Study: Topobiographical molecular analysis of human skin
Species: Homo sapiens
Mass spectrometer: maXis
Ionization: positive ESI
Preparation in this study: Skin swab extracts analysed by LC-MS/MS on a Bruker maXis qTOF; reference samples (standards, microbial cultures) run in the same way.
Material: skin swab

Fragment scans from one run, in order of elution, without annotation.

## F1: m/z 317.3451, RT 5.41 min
[105.034] 22
[106.034] 5
[141.960] 5
[149.060] 100
[150.064] 22

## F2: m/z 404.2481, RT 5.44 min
[97.097] 6
[107.049] 19
[135.082] 23
[136.081] 6
[161.094] 7
[162.102] 7
[173.099] 6
[180.054] 6
[190.895] 6
[191.106] 100
[192.109] 9
[196.091] 7
[209.144] 6
[209.985] 7
[219.108] 7
[237.148] 62
[238.156] 9
[239.161] 10
[279.052] 6
[334.404] 7
[373.119] 7
[401.332] 6

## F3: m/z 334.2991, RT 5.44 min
[103.073] 6
[105.034] 48
[107.086] 6
[126.099] 6
[129.065] 5
[149.060] 100
[150.065] 17
[155.108] 7
[168.141] 7
[175.145] 6
[199.163] 6
[205.041] 6
[235.120] 5
[237.109] 5
[243.184] 7
[253.254] 6
[263.230] 9
[281.250] 8
[289.957] 5
[306.237] 7
[317.124] 6
[332.318] 13

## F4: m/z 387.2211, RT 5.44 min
[91.056] 13
[107.051] 10
[114.968] 7
[117.067] 10
[135.079] 14
[145.065] 13
[147.082] 16
[148.087] 8
[161.003] 7
[161.100] 6
[173.095] 21
[175.105] 6
[191.106] 100
[192.108] 10
[205.081] 6
[237.146] 47
[238.154] 13
[245.142] 7
[254.246] 7
[275.104] 7
[331.115] 6
[349.060] 16

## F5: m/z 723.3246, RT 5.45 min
[147.119] 4
[225.160] 5
[285.183] 6
[337.105] 100
[338.109] 20
[339.111] 8
[339.246] 9
[409.198] 9

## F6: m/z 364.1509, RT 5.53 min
[136.920] 39
[141.087] 39
[164.082] 37
[170.877] 39
[232.988] 43
[249.152] 47
[268.161] 45
[271.223] 37
[306.105] 37
[320.232] 27
[323.124] 65
[341.129] 100
[347.232] 55

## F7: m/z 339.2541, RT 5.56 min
[95.086] 6
[141.108] 6
[151.104] 7
[177.980] 6
[197.018] 8
[225.152] 7
[253.102] 6
[261.126] 8
[268.871] 8
[279.190] 6
[301.154] 7
[323.116] 7
[337.105] 100
[337.229] 13
[339.251] 64

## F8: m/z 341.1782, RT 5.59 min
[105.035] 8
[106.041] 11
[107.049] 16
[119.052] 7
[133.065] 9
[135.079] 26
[136.088] 11
[141.087] 7
[145.068] 12
[149.097] 7
[157.068] 7
[161.095] 13
[163.075] 35
[164.082] 12
[173.098] 21
[191.107] 100
[192.110] 11
[203.096] 7
[325.148] 21
[326.145] 13
[327.074] 10
[339.116] 8

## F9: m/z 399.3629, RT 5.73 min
[104.075] 8
[111.117] 7
[149.056] 7
[173.096] 11
[184.062] 8
[185.116] 7
[191.109] 16
[199.073] 9
[209.118] 23
[210.149] 9
[243.132] 8
[257.132] 9
[296.295] 100
[297.304] 23
[346.377] 8
[347.214] 8
[348.278] 8

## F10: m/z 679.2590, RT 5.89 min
[93.071] 6
[133.085] 6
[185.126] 6
[234.063] 6
[237.161] 6
[283.149] 6
[317.177] 7
[330.674] 7
[335.188] 7
[337.103] 100
[337.179] 7
[338.111] 21
[339.108] 6
[341.245] 6
[353.194] 9
[362.126] 7
[365.136] 78
[366.139] 29
[379.173] 6
[427.086] 6
[504.165] 7
[677.327] 13

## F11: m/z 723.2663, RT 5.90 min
[99.044] 7
[105.034] 7
[182.116] 5
[241.158] 6
[248.126] 6
[330.164] 8
[365.131] 8
[367.213] 8
[381.107] 100
[382.114] 26
[383.114] 13
[383.185] 5
[384.113] 14
[384.234] 7
[385.263] 21
[522.197] 6
[539.004] 6
[540.330] 7
[553.067] 6
[572.332] 6
[591.351] 6
[721.427] 5

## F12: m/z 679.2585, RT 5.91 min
[123.123] 6
[149.061] 5
[163.073] 5
[195.029] 5
[233.112] 5
[286.097] 6
[289.230] 7
[321.227] 5
[328.051] 5
[329.886] 6
[335.205] 5
[337.104] 100
[338.106] 29
[343.143] 5
[365.133] 71
[366.136] 21
[373.265] 5
[429.324] 5
[441.224] 5
[468.348] 5
[502.287] 6
[675.446] 5

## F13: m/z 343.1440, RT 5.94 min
[105.033] 41
[163.076] 100
[164.081] 22
[165.080] 8
[168.061] 10
[203.175] 8
[223.134] 9
[244.973] 8
[283.156] 8
[303.106] 8
[310.174] 7
[327.083] 5
[328.085] 5
[331.224] 7
[341.273] 8

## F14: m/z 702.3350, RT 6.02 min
[105.034] 17
[163.075] 43
[343.154] 14
[360.178] 6
[365.136] 100

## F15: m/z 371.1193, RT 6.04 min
[105.034] 65
[106.036] 16
[163.075] 100
[164.079] 21
[164.998] 9
[176.986] 6
[183.093] 7
[190.996] 7
[191.148] 10
[203.011] 6
[208.992] 9
[218.987] 6
[221.007] 6
[235.001] 7
[258.237] 7
[262.997] 12
[297.057] 9
[309.096] 8
[311.103] 9
[368.132] 12
[369.117] 12
[371.116] 64

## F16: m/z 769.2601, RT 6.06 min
[105.032] 11
[133.104] 11
[163.073] 12
[167.104] 8
[211.032] 8
[215.020] 11
[221.137] 9
[251.029] 8
[257.257] 10
[305.069] 13
[365.138] 17
[377.113] 8
[417.124] 9
[427.103] 100
[428.111] 53
[429.109] 11
[430.107] 10
[445.112] 50
[446.126] 14
[574.141] 8
[598.679] 14
[760.025] 8

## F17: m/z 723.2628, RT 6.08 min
[365.135] 5
[379.153] 5
[381.110] 100
[382.114] 30
[383.112] 16

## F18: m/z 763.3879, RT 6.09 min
[321.142] 5
[365.135] 18
[366.140] 4
[421.233] 100
[422.235] 20

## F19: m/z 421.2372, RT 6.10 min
[105.032] 4
[146.983] 6
[161.134] 4
[163.068] 4
[221.049] 5
[238.062] 4
[243.067] 4
[321.144] 11
[322.139] 3
[421.233] 100

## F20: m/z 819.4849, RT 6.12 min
[129.020] 8
[163.070] 9
[221.054] 18
[223.063] 10
[242.082] 10
[246.073] 8
[301.099] 9
[313.091] 8
[321.143] 26
[352.759] 8
[355.239] 8
[365.146] 12
[390.688] 8
[421.232] 100
[421.284] 10
[422.235] 25
[423.235] 12
[475.169] 8
[476.064] 8
[509.110] 8
[573.250] 8
[817.569] 8

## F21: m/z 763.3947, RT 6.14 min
[146.980] 7
[147.985] 7
[221.064] 7
[233.070] 7
[249.042] 7
[291.205] 6
[311.197] 7
[316.866] 6
[321.147] 16
[329.183] 6
[365.139] 9
[366.147] 6
[367.187] 7
[383.234] 8
[421.232] 100
[421.468] 7
[422.240] 17
[425.248] 7
[463.105] 11
[557.284] 8
[561.012] 6
[645.457] 8

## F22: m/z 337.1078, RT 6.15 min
[135.000] 6
[141.090] 5
[155.102] 7
[165.937] 8
[221.152] 6
[293.247] 6
[319.192] 6
[320.195] 5
[335.216] 11
[337.105] 100

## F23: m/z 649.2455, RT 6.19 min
[117.090] 4
[223.137] 4
[334.161] 7
[335.126] 100
[336.129] 31
[337.104] 65
[338.108] 21
[349.050] 4
[375.219] 5
[453.138] 4
[529.286] 5
[613.367] 4
[647.338] 6

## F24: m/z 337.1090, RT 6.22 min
[123.079] 6
[183.084] 7
[208.068] 7
[217.035] 7
[221.118] 6
[256.999] 6
[257.965] 6
[264.239] 7
[267.153] 6
[270.985] 6
[275.081] 7
[291.129] 5
[309.131] 6
[334.190] 6
[335.123] 19
[337.105] 100

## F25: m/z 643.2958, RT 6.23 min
[117.092] 6
[133.085] 11
[175.116] 7
[209.150] 6
[226.225] 6
[229.114] 5
[240.134] 6
[254.106] 7
[317.209] 6
[351.178] 7
[364.665] 8
[365.137] 100
[366.139] 17
[367.143] 6
[378.102] 6
[399.210] 5
[415.108] 7
[415.137] 6
[495.772] 5
[536.128] 6
[594.711] 6
[640.375] 5

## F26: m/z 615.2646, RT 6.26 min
[133.083] 6
[135.081] 6
[221.122] 6
[227.198] 8
[228.206] 5
[257.196] 5
[272.049] 6
[275.081] 5
[294.976] 6
[295.252] 5
[301.143] 14
[337.103] 100
[337.875] 5
[338.109] 25
[339.161] 8
[371.202] 6
[382.195] 7
[453.520] 6
[586.516] 6
[587.239] 6
[595.434] 6
[613.475] 6

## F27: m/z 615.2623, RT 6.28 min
[105.069] 6
[107.084] 6
[149.068] 6
[175.100] 7
[216.116] 7
[227.203] 15
[228.197] 7
[254.139] 7
[283.162] 6
[301.146] 8
[335.126] 8
[337.105] 100
[338.107] 20
[347.262] 6
[369.232] 6
[397.869] 6
[419.232] 7
[548.089] 8
[558.997] 7
[598.611] 6
[599.428] 6
[612.308] 6

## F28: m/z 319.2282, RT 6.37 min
[131.929] 49
[149.056] 49
[189.111] 51
[201.067] 51
[237.105] 44
[301.232] 54
[301.672] 59
[317.210] 38
[317.248] 49
[317.330] 100

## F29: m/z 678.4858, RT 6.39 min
[103.057] 9
[143.940] 9
[247.209] 10
[298.737] 9
[335.252] 13
[337.104] 34
[359.177] 8
[365.136] 54
[366.131] 14
[369.166] 8
[369.205] 9
[379.154] 8
[380.157] 8
[415.237] 9
[501.240] 8
[661.445] 24
[662.456] 18
[663.446] 10
[675.374] 8
[675.431] 8
[675.911] 10
[678.478] 100

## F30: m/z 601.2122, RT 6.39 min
[109.097] 7
[163.075] 14
[221.134] 7
[223.173] 7
[261.111] 9
[295.683] 7
[298.750] 8
[319.216] 5
[323.236] 8
[327.194] 7
[365.143] 9
[366.147] 8
[381.096] 7
[436.073] 6
[535.143] 8
[557.302] 6
[560.347] 6
[599.357] 7
[601.205] 100

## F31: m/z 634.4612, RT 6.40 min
[117.073] 43
[121.104] 34
[135.108] 38
[155.102] 34
[157.049] 39
[241.192] 31
[247.214] 41
[265.154] 44
[273.221] 34
[290.187] 31
[292.240] 39
[309.184] 34
[320.226] 33
[320.831] 33
[337.103] 100
[339.157] 59
[340.167] 34
[406.865] 43
[443.264] 31
[491.291] 31
[617.430] 97
[619.438] 39

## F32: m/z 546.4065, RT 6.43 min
[99.072] 10
[133.088] 21
[135.080] 10
[146.104] 11
[177.113] 29
[189.171] 9
[227.159] 10
[247.200] 15
[299.180] 10
[315.176] 14
[317.245] 10
[331.206] 10
[335.256] 10
[337.106] 22
[403.232] 24
[441.926] 11
[472.665] 10
[527.006] 10
[529.372] 100
[530.377] 45
[531.392] 10
[544.321] 12

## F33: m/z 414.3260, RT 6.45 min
[115.051] 8
[121.067] 12
[127.144] 8
[132.092] 6
[133.083] 7
[163.073] 17
[165.089] 8
[167.107] 8
[209.120] 8
[214.894] 7
[254.195] 6
[271.154] 100
[272.160] 13
[291.237] 8
[292.250] 7
[325.212] 7
[331.209] 6
[370.161] 6
[370.880] 7
[371.164] 6
[397.296] 16
[398.295] 10

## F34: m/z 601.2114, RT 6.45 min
[144.079] 5
[149.062] 9
[163.076] 5
[169.102] 5
[177.119] 6
[212.038] 6
[213.169] 6
[232.131] 6
[249.840] 5
[281.169] 5
[291.147] 5
[296.706] 5
[320.173] 5
[323.240] 5
[415.145] 5
[449.199] 6
[459.288] 5
[502.811] 5
[549.944] 5
[594.915] 5
[599.355] 7
[601.205] 100

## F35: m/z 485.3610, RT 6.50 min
[124.084] 14
[133.084] 17
[221.140] 24
[254.144] 22
[272.207] 14
[384.233] 36
[385.249] 14
[392.745] 27
[395.222] 23
[465.384] 31
[466.386] 19
[468.335] 19
[476.841] 100
[477.344] 46
[477.848] 40
[479.314] 57
[479.822] 32
[482.404] 40
[483.286] 15
[483.405] 31
[483.651] 14
[483.852] 33

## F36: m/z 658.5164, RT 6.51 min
[117.089] 9
[177.114] 8
[243.141] 9
[271.256] 8
[285.173] 9
[304.215] 9
[311.267] 8
[319.018] 9
[334.747] 9
[363.235] 8
[365.135] 10
[366.137] 8
[427.912] 8
[545.802] 8
[621.412] 9
[629.923] 8
[639.430] 12
[641.480] 16
[642.477] 14
[656.498] 19
[656.912] 8
[658.510] 100

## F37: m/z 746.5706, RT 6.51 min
[125.128] 8
[133.088] 8
[145.102] 11
[154.936] 7
[161.119] 7
[163.076] 11
[205.064] 7
[251.785] 9
[265.171] 10
[309.187] 8
[374.215] 9
[380.231] 9
[483.370] 17
[525.711] 9
[568.344] 8
[589.322] 9
[692.716] 9
[710.738] 10
[729.535] 28
[730.546] 11
[731.552] 9
[746.566] 100

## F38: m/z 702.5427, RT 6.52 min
[133.086] 10
[159.111] 5
[161.122] 7
[177.111] 8
[199.093] 5
[223.141] 7
[233.170] 5
[240.122] 5
[265.160] 5
[300.258] 5
[309.188] 7
[365.137] 5
[379.069] 5
[441.266] 5
[450.123] 5
[479.319] 5
[495.338] 5
[685.501] 12
[686.511] 7
[700.403] 6
[700.519] 8
[702.536] 100

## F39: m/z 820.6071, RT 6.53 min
[111.048] 4
[111.115] 5
[133.085] 6
[157.087] 4
[161.111] 4
[165.077] 5
[224.172] 4
[241.943] 4
[301.274] 7
[319.178] 5
[353.221] 4
[355.198] 5
[366.167] 4
[509.312] 4
[539.111] 4
[568.268] 5
[635.399] 6
[803.566] 11
[804.571] 9
[805.581] 5
[817.580] 4
[820.598] 100

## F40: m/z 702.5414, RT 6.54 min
[127.148] 6
[135.095] 6
[167.112] 7
[221.138] 10
[310.198] 6
[311.253] 7
[315.268] 11
[332.821] 7
[353.215] 6
[353.248] 8
[365.136] 18
[379.142] 8
[427.168] 6
[485.287] 6
[504.294] 8
[535.820] 7
[612.210] 6
[685.505] 14
[686.509] 8
[687.524] 7
[696.189] 6
[702.536] 100

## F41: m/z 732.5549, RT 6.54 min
[117.093] 4
[118.095] 5
[133.089] 6
[169.200] 5
[177.114] 4
[223.149] 6
[244.156] 4
[280.146] 3
[284.184] 4
[326.971] 4
[334.994] 3
[353.189] 4
[381.822] 4
[497.819] 3
[547.330] 4
[591.211] 4
[649.904] 4
[715.523] 12
[716.532] 6
[717.506] 6
[729.538] 9
[732.548] 100

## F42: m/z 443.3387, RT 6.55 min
[107.088] 7
[110.075] 7
[144.079] 7
[174.139] 7
[209.118] 7
[210.120] 8
[221.143] 6
[222.078] 7
[301.272] 6
[321.213] 6
[337.184] 7
[340.214] 6
[340.698] 6
[351.193] 7
[351.705] 6
[385.186] 7
[406.264] 6
[416.133] 7
[423.977] 7
[440.828] 7
[441.325] 18
[443.335] 100

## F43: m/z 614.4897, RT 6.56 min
[133.085] 7
[177.111] 12
[221.139] 14
[232.124] 7
[241.155] 9
[254.144] 9
[257.250] 8
[271.256] 7
[277.951] 7
[315.288] 12
[322.100] 9
[337.100] 8
[339.712] 8
[343.275] 8
[415.252] 17
[525.323] 8
[584.361] 9
[597.456] 48
[598.452] 25
[599.456] 13
[612.702] 8
[614.482] 100

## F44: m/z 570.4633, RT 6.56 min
[102.068] 6
[144.078] 6
[177.110] 10
[183.207] 8
[219.125] 7
[221.136] 11
[233.194] 6
[243.144] 7
[315.291] 10
[353.217] 6
[371.225] 16
[372.233] 8
[383.261] 7
[472.304] 7
[472.781] 12
[481.292] 6
[551.422] 7
[552.431] 7
[553.428] 68
[554.429] 27
[555.437] 9
[570.455] 100

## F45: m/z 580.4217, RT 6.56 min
[102.067] 8
[124.080] 6
[133.086] 17
[158.968] 6
[161.091] 6
[161.111] 7
[163.078] 6
[183.119] 6
[210.114] 6
[386.783] 7
[459.232] 6
[527.317] 7
[547.331] 7
[569.311] 9
[571.903] 10
[572.404] 9
[572.906] 9
[574.374] 10
[575.373] 10
[577.415] 11
[578.361] 8
[580.419] 100

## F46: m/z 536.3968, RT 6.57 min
[111.077] 17
[133.085] 16
[146.090] 16
[177.114] 16
[226.210] 13
[281.185] 13
[287.168] 16
[301.071] 13
[336.130] 13
[337.109] 25
[406.260] 14
[428.761] 13
[437.781] 13
[439.239] 13
[439.752] 15
[448.260] 13
[527.877] 100
[528.382] 52
[528.884] 21
[530.363] 27
[531.341] 17
[533.389] 17

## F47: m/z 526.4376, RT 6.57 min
[127.150] 7
[133.084] 28
[161.115] 10
[177.112] 27
[191.073] 7
[209.161] 8
[221.137] 13
[227.238] 11
[243.153] 7
[265.165] 11
[327.201] 54
[328.198] 15
[353.218] 11
[377.332] 10
[470.333] 7
[494.307] 7
[507.376] 11
[508.370] 8
[509.405] 76
[510.408] 25
[520.853] 7
[526.430] 100

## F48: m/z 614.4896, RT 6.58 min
[99.119] 7
[127.150] 7
[133.086] 32
[177.110] 8
[184.891] 8
[199.132] 11
[221.137] 9
[304.007] 7
[315.287] 8
[338.116] 8
[371.225] 8
[415.260] 13
[463.267] 9
[513.772] 7
[516.312] 7
[545.500] 9
[573.169] 9
[582.870] 9
[597.458] 69
[598.457] 15
[612.477] 14
[614.483] 100

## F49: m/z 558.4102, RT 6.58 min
[99.119] 7
[102.072] 8
[133.088] 8
[252.177] 10
[277.113] 7
[317.694] 8
[333.188] 10
[334.194] 7
[411.192] 8
[458.792] 10
[459.300] 8
[476.828] 8
[532.149] 9
[549.888] 27
[550.403] 15
[550.893] 8
[551.011] 8
[552.374] 12
[552.884] 13
[553.357] 8
[556.442] 24
[558.402] 100

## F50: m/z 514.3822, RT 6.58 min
[124.078] 6
[127.146] 6
[133.086] 14
[208.128] 6
[254.141] 6
[290.184] 6
[313.833] 7
[320.753] 6
[414.760] 11
[415.265] 7
[415.756] 6
[417.243] 8
[417.753] 6
[462.331] 6
[472.842] 6
[495.391] 7
[505.864] 59
[506.364] 9
[506.866] 19
[508.343] 11
[511.991] 7
[514.377] 100

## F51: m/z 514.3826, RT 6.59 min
[133.087] 13
[134.089] 6
[221.137] 4
[298.737] 4
[317.719] 4
[320.176] 4
[323.232] 4
[327.199] 5
[406.258] 4
[414.760] 6
[415.260] 6
[495.389] 4
[503.500] 4
[505.863] 41
[506.131] 4
[506.363] 28
[506.863] 20
[508.342] 16
[508.840] 9
[509.346] 8
[512.412] 18
[514.376] 100

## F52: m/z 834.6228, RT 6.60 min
[95.084] 7
[117.092] 8
[133.085] 5
[177.116] 5
[205.150] 7
[282.908] 5
[305.256] 5
[316.088] 5
[317.227] 6
[355.288] 6
[380.851] 6
[573.350] 5
[642.474] 5
[737.512] 8
[767.272] 7
[767.481] 5
[770.127] 6
[800.648] 5
[815.546] 5
[817.598] 7
[818.582] 12
[834.616] 100

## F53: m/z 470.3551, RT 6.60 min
[133.088] 23
[177.113] 9
[210.112] 10
[232.133] 10
[243.157] 12
[265.162] 10
[317.698] 9
[362.222] 13
[370.738] 38
[371.237] 14
[373.218] 26
[373.710] 11
[451.367] 10
[461.836] 100
[462.338] 39
[462.841] 34
[463.348] 11
[464.315] 56
[464.821] 30
[468.387] 27
[468.826] 9
[470.353] 98

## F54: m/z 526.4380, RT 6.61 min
[133.084] 14
[166.090] 4
[177.111] 16
[183.212] 7
[221.140] 7
[244.159] 4
[251.079] 4
[265.166] 7
[283.171] 5
[315.287] 14
[327.204] 20
[384.039] 4
[466.377] 5
[509.404] 100
[510.407] 27
[511.410] 8
[526.430] 78

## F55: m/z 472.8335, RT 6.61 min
[133.085] 11
[163.111] 6
[221.142] 8
[265.165] 10
[271.264] 8
[315.291] 7
[323.225] 9
[370.735] 17
[371.740] 6
[373.212] 25
[373.713] 9
[437.228] 9
[453.334] 7
[461.838] 37
[462.339] 25
[462.842] 31
[463.339] 7
[464.316] 25
[464.818] 15
[470.357] 18
[470.854] 16
[472.830] 100

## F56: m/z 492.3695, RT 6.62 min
[133.087] 7
[167.917] 6
[177.112] 6
[252.170] 6
[257.249] 7
[301.276] 7
[384.229] 13
[384.749] 10
[392.751] 13
[393.246] 13
[395.228] 7
[422.055] 7
[475.860] 6
[483.848] 44
[484.349] 39
[484.847] 9
[486.326] 31
[486.829] 18
[488.521] 7
[489.325] 9
[489.360] 7
[492.364] 100

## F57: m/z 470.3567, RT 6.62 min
[133.087] 19
[177.117] 8
[243.153] 8
[257.249] 15
[265.162] 6
[271.263] 9
[284.180] 7
[315.281] 6
[362.218] 9
[370.738] 26
[371.240] 6
[373.214] 11
[373.715] 7
[451.362] 59
[452.369] 22
[461.835] 64
[462.338] 29
[462.842] 10
[464.314] 35
[464.816] 8
[465.324] 7
[468.389] 100

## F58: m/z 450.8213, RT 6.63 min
[133.086] 38
[177.112] 27
[188.098] 16
[221.143] 15
[243.155] 24
[254.134] 17
[283.176] 46
[340.207] 20
[340.718] 16
[348.722] 30
[351.199] 20
[351.704] 39
[362.221] 15
[439.821] 65
[440.323] 50
[440.820] 17
[442.299] 93
[442.814] 43
[443.304] 34
[448.339] 53
[448.838] 29
[450.815] 100

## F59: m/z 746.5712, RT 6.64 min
[107.088] 4
[117.088] 3
[133.083] 6
[133.099] 3
[177.115] 7
[210.149] 3
[293.707] 4
[309.191] 7
[315.279] 3
[365.121] 3
[377.139] 4
[447.367] 4
[467.475] 4
[529.130] 4
[535.433] 3
[539.914] 4
[547.340] 4
[685.514] 4
[709.508] 3
[727.472] 3
[729.536] 23
[746.563] 100

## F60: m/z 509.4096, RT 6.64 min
[102.948] 8
[133.086] 11
[144.073] 9
[177.113] 21
[183.214] 8
[213.223] 11
[239.167] 8
[257.247] 13
[258.255] 11
[283.177] 13
[286.841] 8
[301.269] 25
[313.217] 8
[315.294] 9
[327.200] 30
[364.813] 8
[369.201] 8
[426.207] 8
[495.389] 100
[496.396] 17
[507.355] 10
[509.405] 17

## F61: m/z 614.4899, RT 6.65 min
[100.991] 2
[133.086] 6
[135.103] 2
[177.112] 6
[183.210] 3
[221.138] 7
[225.144] 2
[271.264] 2
[272.249] 2
[309.192] 6
[315.290] 5
[360.312] 2
[361.188] 2
[415.254] 11
[416.252] 5
[447.354] 2
[514.286] 2
[597.456] 37
[598.462] 11
[599.464] 3
[600.458] 2
[614.484] 100

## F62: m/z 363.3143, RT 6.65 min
[105.030] 18
[133.087] 37
[135.095] 18
[151.102] 14
[163.076] 23
[164.076] 16
[169.197] 10
[177.112] 22
[178.994] 12
[193.052] 14
[195.065] 15
[195.122] 100
[197.120] 12
[250.975] 13
[257.243] 13
[263.919] 12
[301.287] 12
[322.186] 13
[342.175] 14
[361.321] 13

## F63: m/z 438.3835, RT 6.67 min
[111.116] 5
[127.146] 6
[133.086] 23
[137.131] 4
[177.112] 11
[183.211] 6
[195.118] 6
[199.123] 5
[213.991] 5
[221.141] 16
[223.149] 5
[228.110] 6
[239.149] 69
[240.152] 11
[241.159] 5
[248.136] 5
[271.263] 5
[390.900] 6
[415.242] 6
[417.156] 5
[421.352] 100
[422.354] 28
